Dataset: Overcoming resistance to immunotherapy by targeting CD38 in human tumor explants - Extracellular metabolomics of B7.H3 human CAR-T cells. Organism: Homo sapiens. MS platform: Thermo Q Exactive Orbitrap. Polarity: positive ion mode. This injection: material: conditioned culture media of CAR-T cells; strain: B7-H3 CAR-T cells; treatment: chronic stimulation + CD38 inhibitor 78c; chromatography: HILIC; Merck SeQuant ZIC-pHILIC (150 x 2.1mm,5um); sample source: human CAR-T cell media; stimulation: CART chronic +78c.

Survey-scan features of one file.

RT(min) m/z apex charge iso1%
6.77 145.072 3.8e5 - -
6.77 102.091 3.5e5 - -
6.79 158.154 1.9e6 1 12
6.79 174.039 1.6e6 - -
6.79 186.160 1.2e6 1 13
6.79 228.196 9.0e5 - -
6.79 137.071 8.1e5 - -
6.79 205.104 6.4e5 - -
6.79 214.119 5.4e5 - -
6.79 142.050 5.2e5 - -
6.79 154.086 4.8e5 - -
6.79 168.139 4.6e5 - -
6.83 509.219 8.8e5 1 29
6.85 146.045 6.0e5 - -
6.85 146.981 4.2e5 - -
6.87 158.081 2.7e6 1 8
6.87 134.081 1.5e6 - -
6.87 261.108 9.5e5 - -
6.87 237.087 9.3e5 1 15
6.87 166.098 9.2e5 - -
6.87 144.982 8.8e5 - -
6.87 188.056 4.0e5 - -
6.87 267.059 3.9e5 - -
6.89 202.119 2.1e6 - -
6.89 203.139 1.1e6 - -
6.89 267.145 5.2e5 - -
6.93 74.024 1.3e6 - -
6.93 172.108 5.3e5 - -
6.94 162.113 8.7e5 - -
6.94 109.101 4.4e5 - -
6.96 158.118 2.3e6 1 10
6.96 333.091 6.0e5 - -
6.96 687.216 5.3e5 1 42
6.98 195.038 1.8e6 - -
6.98 173.056 1.7e6 1 8
6.98 168.077 1.2e6 - -
6.98 233.113 1.0e6 - -
6.98 116.107 8.9e5 - -
6.98 206.078 5.6e5 - -
7.00 245.077 1.9e6 1 13
7.00 275.124 1.5e6 1 14
7.00 214.083 6.2e5 - -
7.00 107.967 5.8e5 - -
7.00 303.119 5.2e5 - -
7.00 241.118 5.1e5 - -
7.00 258.992 4.1e5 - -
7.00 225.135 4.0e5 - -
7.00 300.645 3.7e5 - -
7.00 125.108 3.6e5 - -
7.02 219.098 2.0e6 1 8
7.02 155.082 1.7e6 1 7
7.02 144.102 1.1e6 - -
7.02 313.140 8.5e5 1 16
7.02 328.160 6.3e5 - -
7.02 413.142 5.0e5 - -
7.02 290.135 4.3e5 - -
7.02 181.029 4.2e5 - -
7.04 367.150 2.4e6 1 20
7.04 291.640 1.9e6 2 33
7.04 227.103 1.4e6 1 10
7.04 216.123 1.1e6 - -
7.04 241.080 7.3e5 - -
7.04 201.040 6.0e5 - -
7.04 166.052 4.7e5 - -
7.04 263.146 4.4e5 - -
7.04 287.087 4.1e5 - -
7.04 216.087 4.0e5 - -
7.04 349.140 3.6e5 - -
7.06 244.118 1.3e6 - -
7.06 116.071 1.3e6 - -
7.06 81.045 8.7e5 - -
7.06 325.039 7.4e5 - -
7.06 398.141 6.7e5 - -
7.06 234.134 5.9e5 - -
7.06 201.074 4.7e5 - -
7.06 181.053 4.5e5 - -
7.06 420.123 3.5e5 - -
7.06 582.274 3.4e5 - -
7.08 302.121 2.3e6 - -
7.08 174.014 2.2e6 - -
7.08 384.113 7.1e5 - -
7.08 344.071 3.6e5 - -
7.08 169.134 3.5e5 - -
7.10 139.050 2.1e6 1 15
7.10 410.105 1.5e6 - -
7.10 253.067 1.3e6 - -
7.10 341.083 1.2e6 - -
7.10 242.114 8.4e5 - -
7.10 303.056 7.1e5 - -
7.10 311.147 5.9e5 - -
7.10 272.135 5.6e5 - -
7.10 322.088 4.4e5 - -
7.10 152.032 4.2e5 - -
7.10 244.129 3.9e5 - -
7.12 256.093 3.4e6 1 12
7.12 201.087 2.8e6 1 10
7.12 119.016 2.7e6 1 7
7.12 143.082 1.9e6 - -
7.12 144.066 1.1e6 - -
7.12 231.111 1.0e6 - -
7.12 136.043 8.7e5 - -
7.12 198.088 8.7e5 - -
7.12 160.097 8.6e5 - -
7.12 289.090 7.9e5 - -
7.12 162.076 7.7e5 - -
7.12 198.077 7.4e5 - -
7.12 284.113 5.9e5 - -
7.12 174.076 4.6e5 - -
7.12 247.093 4.4e5 - -
7.12 96.068 4.3e5 - -
7.12 369.112 4.1e5 - -
7.12 142.134 4.0e5 - -
7.12 252.096 3.7e5 - -
7.12 192.087 3.7e5 - -
7.14 295.129 1.5e6 1 14
7.14 109.040 1.5e6 - -
7.14 192.075 1.2e6 - -
7.14 147.077 1.1e6 - -
7.14 184.108 7.2e5 - -
7.14 259.092 7.2e5 - -
7.14 154.050 7.0e5 - -
7.14 184.072 5.7e5 - -
7.14 353.118 4.9e5 - -
7.14 317.098 4.7e5 - -
7.14 347.091 4.5e5 - -
7.16 257.077 2.6e6 1 11
7.16 163.043 1.9e6 - -
7.16 109.076 1.7e6 - -
7.16 129.066 1.6e6 - -
7.16 395.098 1.2e6 - -
7.16 283.117 9.1e5 - -
7.16 358.125 6.4e5 - -
7.16 220.082 5.6e5 - -
7.16 397.093 5.1e5 - -
7.16 276.072 3.6e5 - -
7.18 159.113 2.7e6 - -
7.18 171.090 2.7e6 1 10
7.18 119.083 2.5e6 - -
7.18 96.081 2.5e6 - -
7.18 180.069 1.9e6 - -
7.18 126.103 1.2e6 - -
7.18 267.123 9.4e5 - -
7.18 194.048 8.4e5 - -
7.18 80.050 5.2e5 - -
7.18 216.098 4.9e5 - -
7.18 174.088 4.9e5 - -
7.18 310.125 4.2e5 - -
7.18 145.097 4.2e5 - -
7.18 343.091 3.5e5 - -
7.19 170.118 1.9e6 - -
7.19 303.083 1.3e6 - -
7.19 123.097 1.0e6 - -
7.19 183.077 7.4e5 - -
7.19 402.213 6.4e5 - -
7.19 321.056 4.8e5 - -
7.21 118.092 1.8e6 - -
7.21 151.050 1.2e6 - -
7.21 227.114 8.1e5 - -
7.21 194.068 7.2e5 - -
7.21 73.078 4.7e5 - -
7.21 100.076 4.0e5 - -
7.21 172.100 3.8e5 - -
7.21 215.139 3.6e5 - -
7.23 181.061 1.7e6 - -
7.23 146.081 1.4e6 - -
7.23 103.039 1.3e6 - -
7.23 169.061 7.9e5 - -
7.23 382.097 7.0e5 - -
7.23 215.103 7.0e5 - -
7.23 214.119 7.0e5 - -
7.23 186.149 5.4e5 - -
7.25 84.045 2.0e6 - -
7.25 239.064 1.5e6 - -
7.25 242.102 1.3e6 - -
7.25 224.039 6.0e5 - -
7.25 304.120 5.0e5 - -
7.25 214.108 4.8e5 - -
7.25 336.177 4.5e5 - -
7.27 245.150 2.1e6 - -
7.27 300.105 1.6e6 - -
7.27 85.029 6.3e5 - -
7.29 245.125 3.0e6 - -
7.29 221.092 6.0e5 - -
7.29 146.062 3.5e5 - -
7.33 116.064 2.3e6 - -
7.33 198.113 5.4e5 - -
7.33 146.118 3.8e5 - -
7.35 368.167 1.0e6 - -
7.35 231.077 7.6e5 - -
7.35 122.080 6.3e5 - -
7.37 116.079 1.9e6 - -
7.37 327.159 7.2e5 - -
7.37 187.108 5.3e5 - -
7.37 310.176 4.2e5 - -
7.37 246.128 3.6e5 - -
7.39 121.081 2.9e6 - -
7.39 157.097 2.8e6 - -
7.39 240.134 4.3e5 - -
7.41 241.155 3.3e6 1 13
7.41 186.088 7.4e5 - -
